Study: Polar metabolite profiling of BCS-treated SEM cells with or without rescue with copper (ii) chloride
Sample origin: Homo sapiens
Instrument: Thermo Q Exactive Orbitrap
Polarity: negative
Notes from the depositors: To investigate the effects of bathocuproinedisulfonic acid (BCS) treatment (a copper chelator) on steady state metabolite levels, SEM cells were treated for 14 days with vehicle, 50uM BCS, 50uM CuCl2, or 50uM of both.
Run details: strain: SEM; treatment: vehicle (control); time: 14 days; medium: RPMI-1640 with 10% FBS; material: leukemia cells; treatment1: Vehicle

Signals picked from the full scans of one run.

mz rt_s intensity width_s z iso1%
183.012 410 1.2e5 6 - -
436.045 410 1.1e5 18 - -
270.042 412 6.1e5 34 - -
290.013 412 3.3e5 6 - -
274.006 412 2.6e5 28 - -
244.007 412 1.6e5 13 - -
154.015 412 1.1e5 6 - -
80.965 412 1.1e5 10 - -
99.008 413 1.5e5 9 - -
424.968 413 1.2e5 9 - -
154.948 413 1.2e5 7 - -
183.103 413 1.0e5 6 - -
362.805 414 1.6e5 7 - -
187.022 415 1.9e6 28 - -
126.986 415 1.4e6 27 - -
80.780 415 1.1e6 19 - -
561.989 415 4.3e5 28 - -
275.134 415 2.7e5 19 - -
249.010 415 2.3e5 22 - -
153.990 415 2.3e5 7 - -
218.028 415 1.5e5 13 - -
111.994 415 1.4e5 15 - -
247.022 415 1.0e5 14 - -
198.061 415 1.0e5 7 - -
363.040 416 4.7e5 18 - -
288.034 416 2.8e5 9 - -
248.002 416 2.6e5 26 - -
180.993 416 1.6e5 13 - -
166.015 416 1.6e5 15 - -
185.082 416 1.5e5 9 - -
577.042 416 1.4e5 12 - -
343.072 416 1.4e5 7 - -
236.105 416 1.2e5 5 - -
748.981 418 1.0e6 19 1 37
216.030 418 4.4e5 25 - -
233.015 418 4.3e5 25 - -
80.891 418 3.6e5 10 - -
154.996 418 3.1e5 7 - -
293.024 418 2.6e5 18 - -
394.759 418 2.1e5 9 - -
